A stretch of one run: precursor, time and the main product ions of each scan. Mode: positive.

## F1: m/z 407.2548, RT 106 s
98.984	11
149.028	12
154.938	13
155.013	25
156.965	11
208.034	15
216.934	13
217.026	15
222.883	46
224.064	24
226.042	11
240.894	30
240.967	9
279.168	10
282.057	17
286.932	17
286.968	12
298.086	9
365.037	8
388.873	11
390.309	18
407.259	100

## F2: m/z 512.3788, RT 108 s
86.099	3
87.100	1
125.000	5
126.007	1
127.004	2
133.087	2
184.074	100
185.078	47
186.078	35
327.200	8
329.297	2
494.349	9
495.381	5

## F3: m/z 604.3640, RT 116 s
88.114	39
104.111	6
392.315	3
513.164	2
529.324	6
544.321	4
572.792	8
604.361	100

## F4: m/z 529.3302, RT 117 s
86.098	1
104.107	12
162.948	1
180.952	1
181.029	1
184.072	1
260.923	1
297.280	1
327.290	3
336.652	1
433.207	2
433.276	1
445.202	4
463.213	1
489.217	2
489.237	1
490.786	1
492.271	3
492.345	17
499.793	5
527.673	1
529.330	100

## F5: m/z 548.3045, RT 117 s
86.098	1
104.108	3
162.946	2
180.953	1
296.052	1
309.206	1
319.077	1
433.202	5
445.202	3
445.222	1
468.385	2
489.239	10
492.274	10
492.299	3
496.754	4
510.268	1
510.313	2
546.566	2
548.306	100

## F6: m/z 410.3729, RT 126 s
57.072	2
59.063	36
69.071	3
71.086	5
88.115	2
89.062	1
101.061	2
113.135	4
115.077	6
149.024	100
150.027	4
167.034	12
261.148	9
263.097	2
279.159	11
280.154	1
335.198	4
375.218	3
393.228	38
393.288	3
393.317	11
410.375	93

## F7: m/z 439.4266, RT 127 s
88.113	95
89.062	5
214.954	33
239.149	6
256.966	20
256.998	6
258.942	6
258.960	7
274.973	10
276.959	7
316.988	5
318.964	12
318.995	7
319.210	6
336.973	5
352.326	14
376.321	12
379.024	5
379.236	15
422.352	14
422.372	6
439.425	100

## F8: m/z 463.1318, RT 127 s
149.043	15
207.031	18
207.039	21
223.065	72
225.046	8
265.028	13
266.992	13
274.989	27
281.052	90
296.968	11
297.088	100
298.930	7
298.995	11
299.059	11
299.074	7
316.993	11
355.079	37
358.959	8
371.098	64
403.073	16
430.102	17
445.216	17

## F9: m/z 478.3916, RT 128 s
88.080	4
88.114	100
355.969	5
371.126	7
375.986	5
401.232	5
478.388	90

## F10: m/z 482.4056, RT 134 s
89.061	6
133.085	8
149.039	2
177.112	6
207.036	3
209.035	4
223.069	3
224.066	1
225.062	4
282.051	3
283.050	5
283.176	50
297.081	1
301.062	1
356.076	1
357.066	3
373.099	2
429.379	1
447.152	2
465.125	5
465.378	19
482.405	100

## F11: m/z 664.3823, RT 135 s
105.069	4
111.039	2
119.049	3
253.116	2
295.116	4
349.896	3
375.954	2
517.221	12
527.297	10
535.231	6
535.249	10
544.185	3
591.297	2
646.649	2
647.357	100

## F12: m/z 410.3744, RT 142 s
57.073	3
59.064	9
71.086	4
88.111	1
113.134	5
115.071	2
115.080	4
149.023	100
150.025	6
151.022	2
167.032	10
201.929	3
261.147	6
262.071	1
279.155	5
366.034	2
375.283	4
393.228	37
393.286	5
393.306	1
393.330	4
410.376	14

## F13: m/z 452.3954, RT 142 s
62.061	2
88.114	3
89.059	9
127.116	3
133.088	14
143.106	1
149.028	6
177.113	4
195.123	8
239.147	81
242.937	4
253.121	4
261.147	6
271.934	8
287.911	3
289.942	6
293.190	2
392.054	5
417.309	34
435.330	4
435.365	41
452.390	100

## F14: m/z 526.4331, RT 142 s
88.115	1
89.061	6
133.085	13
136.066	1
177.108	2
177.118	5
183.229	1
184.072	1
239.145	2
327.202	45
327.827	2
431.082	2
460.957	2
466.248	2
484.214	1
491.378	1
509.405	17
526.433	100

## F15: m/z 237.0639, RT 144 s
54.988	4
56.967	4
88.117	4
97.000	2
98.976	100
99.008	2
114.061	5
114.951	3
116.967	7
116.985	7
116.998	4
154.974	4
158.997	34
159.032	30
177.008	10
177.047	11
177.077	3
195.037	18
219.016	2
219.053	4
219.088	4
220.141	5

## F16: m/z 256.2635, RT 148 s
57.073	1
59.050	2
77.041	1
88.075	2
89.061	2
91.058	2
105.033	17
109.102	1
113.946	2
113.952	1
133.081	5
154.975	8
155.069	1
163.076	32
239.127	12
239.146	13
256.262	100

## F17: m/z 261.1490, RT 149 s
54.992	4
98.976	100
99.979	23
102.971	6
140.002	11
140.989	4
141.004	26
141.036	5
158.996	26
159.032	20
160.001	33
160.036	13
177.007	23
178.010	6
178.043	4
201.026	7
201.067	5
219.052	7
220.068	12
220.076	5
220.097	5
226.176	4

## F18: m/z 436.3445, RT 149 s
57.077	3
71.088	4
102.125	5
127.108	8
149.024	82
167.034	10
187.914	6
256.962	11
261.139	6
271.972	9
279.157	2
286.974	6
316.026	6
391.280	67
391.324	7
401.263	11
401.309	7
401.332	2
419.307	19
419.329	7
436.339	100

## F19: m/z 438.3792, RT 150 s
71.090	3
88.110	3
89.061	12
133.086	18
149.023	6
151.096	3
177.110	7
195.126	2
239.150	95
256.966	9
257.974	4
285.163	3
318.012	3
378.011	3
393.280	3
397.288	8
397.307	4
403.270	9
403.323	3
421.350	59
421.381	3
438.380	100

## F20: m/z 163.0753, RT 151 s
51.025	2
61.029	2
77.042	44
102.970	19
105.035	60
107.075	9
115.053	37
135.082	14
145.063	18
146.085	7
163.078	100

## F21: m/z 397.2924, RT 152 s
55.060	4
101.058	5
114.133	2
119.072	3
149.025	27
150.024	13
155.032	16
155.048	4
173.041	25
216.946	7
234.965	5
256.876	3
256.967	11
285.170	11
292.970	3
303.176	4
311.936	4
338.969	3
379.295	5
379.312	3
380.216	20
397.294	100

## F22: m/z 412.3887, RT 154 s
55.058	1
59.063	40
69.069	4
88.111	12
100.114	8
102.130	3
149.020	14
151.027	4
161.152	4
214.184	16
249.076	6
256.234	5
274.934	7
325.289	15
335.298	15
352.317	27
377.194	10
395.257	2
395.380	12
412.385	100

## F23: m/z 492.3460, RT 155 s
86.099	2
102.128	12
125.001	1
163.017	2
166.062	1
181.026	1
184.072	1
251.045	3
297.278	1
307.108	5
363.173	10
419.233	7
433.271	5
475.296	14
492.344	100

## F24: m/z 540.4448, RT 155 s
89.059	4
89.070	1
133.088	9
165.088	2
175.100	1
177.114	7
184.076	2
283.179	5
312.886	2
327.201	32
341.022	1
356.968	1
372.968	2
374.980	2
400.984	9
454.252	2
480.202	4
489.057	8
505.080	11
523.396	2
523.424	8
540.444	100

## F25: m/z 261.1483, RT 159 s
54.989	5
71.954	8
98.976	100
99.980	28
116.990	10
140.000	20
141.004	16
141.040	9
158.996	39
159.032	31
160.002	20
160.038	23
177.006	10
196.019	5
200.025	5
201.026	5
201.060	13
201.092	5
201.110	5
218.938	7
226.180	4
244.146	5

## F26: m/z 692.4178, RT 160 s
111.045	1
119.086	9
129.054	1
133.065	3
219.172	2
259.167	3
295.109	4
295.127	1
297.146	2
323.198	2
407.251	2
413.189	1
485.252	1
541.318	6
545.244	3
545.266	9
563.266	20
601.307	4
619.336	6
630.208	1
675.387	100
692.413	68

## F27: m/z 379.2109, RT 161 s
98.973	10
129.910	3
145.905	2
149.022	21
172.941	2
214.953	100
214.990	2
230.901	6
232.963	12
250.089	6
256.881	8
256.967	22
257.003	24
258.939	17
258.964	14
275.015	2
276.965	20
319.002	14
319.138	5
362.328	10
379.214	5

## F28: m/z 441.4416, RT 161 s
59.061	5
88.114	100
172.939	54
214.951	22
214.992	26
216.935	13
232.998	14
260.918	14
276.978	44
381.245	23
424.374	30
441.446	31

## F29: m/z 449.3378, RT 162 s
59.063	78
194.962	8
283.016	7
300.955	2
449.333	100

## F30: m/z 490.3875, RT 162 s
100.112	62
179.102	4
223.127	3
309.206	6
310.207	6
310.226	6
370.218	4
370.238	6
371.220	4
371.243	15
410.350	11
455.324	19
473.271	5
490.387	100

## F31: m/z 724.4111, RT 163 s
88.113	25
618.058	11
724.410	100

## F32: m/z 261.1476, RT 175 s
98.976	100
99.012	4
99.978	32
116.987	5
140.002	36
141.002	15
141.040	10
158.999	22
159.027	6
159.036	20
159.969	4
159.999	19
160.032	4
177.007	19
177.041	4
178.014	8
180.174	4
201.021	5
201.069	5
201.096	4
220.021	8
238.071	4

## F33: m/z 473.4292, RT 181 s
59.064	3
88.113	61
221.088	2
256.960	4
290.978	3
299.071	4
301.146	10
302.147	2
309.205	3
310.210	2
371.083	1
385.179	3
413.266	100
414.246	3
414.276	15
420.228	1
456.283	3
473.434	61

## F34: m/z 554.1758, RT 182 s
73.048	2
207.032	5
209.012	1
223.064	25
225.042	4
265.022	1
267.000	15
268.978	2
281.052	20
285.012	5
297.084	6
299.061	4
341.019	4
355.070	62
371.102	100
429.087	2
445.121	3
503.114	2
519.137	4
537.150	9
554.178	21

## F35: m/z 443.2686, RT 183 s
130.933	13
172.946	5
172.978	6
174.920	4
190.993	4
218.916	7
234.977	6
260.924	6
276.985	3
278.976	6
296.948	5
309.212	77
322.959	6
323.236	17
327.221	38
339.002	8
340.961	3
357.014	14
383.025	6
383.248	25
408.249	14
443.271	100

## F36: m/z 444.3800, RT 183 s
59.063	46
102.131	2
130.935	2
165.089	4
172.946	2
175.916	2
217.960	2
218.952	1
256.969	4
280.000	1
309.204	6
310.213	12
310.225	3
315.174	3
328.226	7
339.991	1
382.986	2
399.249	2
427.179	1
427.313	3
427.345	3
444.380	100

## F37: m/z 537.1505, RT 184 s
149.044	15
214.950	23
281.063	27
282.054	55
286.883	15
310.892	21
327.969	17
330.856	17
330.926	50
339.025	28
355.073	53
371.095	59
372.940	100
372.964	12
416.028	37
416.964	12
417.164	42
434.956	44
435.161	19
474.860	13
504.110	62
520.136	14

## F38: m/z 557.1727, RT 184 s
208.045	9
223.061	24
224.066	24
225.067	18
268.006	23
282.046	15
283.053	15
284.057	15
288.005	12
356.074	36
357.069	58
358.070	71
371.109	17
372.098	61
373.104	93
374.097	100
390.954	12
448.121	15
540.136	23
540.159	11
540.409	10
557.174	57

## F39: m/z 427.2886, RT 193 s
127.030	2
146.950	1
175.042	30
293.236	8
427.290	100

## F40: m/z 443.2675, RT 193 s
112.993	1
308.223	1
308.233	3
308.282	1
309.209	88
309.247	2
323.247	2
327.221	37
328.291	1
345.222	1
345.240	5
365.228	1
383.243	17
401.252	7
408.268	2
425.262	4
443.267	100

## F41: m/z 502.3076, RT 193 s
208.994	8
309.210	57
327.222	27
365.243	5
383.237	5
443.270	100
444.259	11
444.286	6
461.241	44
467.368	3
502.311	14

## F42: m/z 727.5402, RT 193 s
309.208	26
309.244	1
327.217	14
337.103	3
345.243	1
365.236	3
383.234	4
383.251	20
383.275	2
383.322	2
401.257	25
419.295	1
440.276	2
443.273	5
475.286	5
635.485	30
647.243	1
653.507	45
667.506	3
667.528	8
671.517	5
727.538	100

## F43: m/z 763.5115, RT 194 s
309.208	14
327.222	6
356.227	1
383.248	6
401.257	10
419.213	3
419.230	8
419.270	2
419.342	3
437.234	1
443.266	1
475.299	3
635.488	8
635.510	1
653.497	16
653.518	8
690.481	2
709.516	1
727.539	14
727.568	3
761.116	1
763.517	100

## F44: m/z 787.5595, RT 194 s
309.210	13
327.221	7
345.236	1
383.249	10
397.299	2
401.261	5
443.198	2
443.268	83
461.284	3
475.299	1
555.390	1
635.492	8
653.503	10
695.512	1
727.537	33
787.558	100

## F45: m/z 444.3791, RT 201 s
59.063	49
102.131	8
175.918	8
185.120	10
217.957	4
217.973	7
235.966	7
235.979	13
296.037	8
310.212	9
315.183	10
321.929	5
323.951	6
327.225	10
328.231	8
339.008	5
347.314	5
384.146	5
427.303	13
427.316	6
427.375	29
444.384	100

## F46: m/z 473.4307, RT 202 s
88.113	25
193.051	1
309.211	3
413.266	100
414.251	4
414.273	11
415.278	3
473.431	17

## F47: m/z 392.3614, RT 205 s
57.073	2
71.087	3
113.133	2
114.136	1
121.028	2
149.023	100
150.027	50
167.034	13
168.037	7
261.149	1
262.152	2
279.159	3
280.163	7

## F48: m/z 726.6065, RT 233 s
57.074	1
71.089	1
113.132	5
149.023	39
167.033	13
261.148	4
279.159	15
335.121	2
336.135	2
336.219	1
336.234	1
336.251	3
390.026	1
391.285	100
413.271	1

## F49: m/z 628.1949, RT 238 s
73.049	2
149.044	1
207.032	3
223.064	23
225.042	3
241.074	3
267.000	14
268.977	2
281.051	16
285.009	5
297.082	8
299.062	4
341.019	14
355.070	85
359.029	3
371.102	100
389.114	2
429.089	15
445.119	29
593.157	8
611.168	5
628.195	66

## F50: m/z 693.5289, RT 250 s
59.051	1
115.112	2
117.091	1
173.153	6
175.136	3
231.192	2
513.251	2
573.264	12
591.280	3
685.017	3
693.530	100

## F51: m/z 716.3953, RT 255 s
119.086	19
133.066	2
219.090	1
233.100	2
261.103	2
285.170	4
303.181	2
351.147	1
381.178	1
395.202	1
411.210	3
413.213	3
431.226	16
497.200	5
563.288	11
565.303	36
699.374	100
716.404	82

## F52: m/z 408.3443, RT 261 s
57.073	2
71.087	3
113.133	3
121.028	1
149.024	100
167.034	15
261.149	4
279.160	9
391.285	43

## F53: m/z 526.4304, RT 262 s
88.075	1
88.111	1
89.061	4
133.086	11
136.065	2
136.072	1
177.115	7
195.116	1
221.143	1
221.159	2
227.209	3
326.967	1
327.202	37
333.835	2
345.853	1
383.157	2
413.266	7
491.366	2
509.219	6
509.403	9
526.430	100

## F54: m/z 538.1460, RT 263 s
190.998	4
207.033	32
209.012	6
223.064	100
225.043	18
227.020	2
265.018	5
281.052	78
283.051	2
297.083	11
299.061	34
326.960	3
415.029	3
415.047	1
415.981	3
417.891	4
431.073	4
478.190	1
503.114	11
505.110	3
521.117	48
538.146	39

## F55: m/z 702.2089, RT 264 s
147.070	2
149.041	2
207.035	4
223.063	16
225.044	2
267.001	8
281.052	16
285.008	4
297.083	8
299.060	5
315.098	3
341.017	23
355.071	59
359.026	5
371.101	55
429.090	39
445.125	39
463.133	5
519.139	8
519.809	3
667.175	17
702.214	100

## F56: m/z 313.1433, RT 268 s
57.072	2
59.063	3
91.055	97
121.026	1
146.956	4
149.023	100
176.114	2
205.081	39
207.191	5
234.896	9
239.067	12
295.227	10
296.172	6
296.207	18
313.146	24

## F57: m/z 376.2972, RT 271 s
256.963	20
256.975	13
359.239	10
359.314	67
372.266	16
374.267	100
374.294	5

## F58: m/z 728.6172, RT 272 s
71.087	1
113.133	4
149.023	36
167.034	11
261.147	5
279.159	13
391.283	100
728.614	2

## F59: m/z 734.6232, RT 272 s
59.062	1
155.030	2
173.043	5
285.165	9
303.178	3
327.077	4
344.351	1
379.221	2
396.289	2
396.396	8
397.292	100
397.392	5
397.418	1
415.301	34
609.264	1
734.627	47

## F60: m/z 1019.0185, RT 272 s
343.349	4
344.351	100
680.686	1
681.684	79
1019.022	16

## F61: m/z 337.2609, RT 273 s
216.948	11
279.096	24
320.290	4
337.258	100

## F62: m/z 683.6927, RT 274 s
344.324	1
344.350	36
345.353	100
346.309	2
346.356	42
518.294	1
683.687	54

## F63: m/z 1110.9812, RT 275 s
376.286	3
394.297	1
436.232	2
436.310	66
454.319	3
773.638	100
1110.977	50

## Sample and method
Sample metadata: method: reversed phase LC-QTOF; run type: standard; material: lipid standards
Title: Metabolomics Workbench ST000758 - GNPS - Effects of caloric restriction in HCR/LCR rats
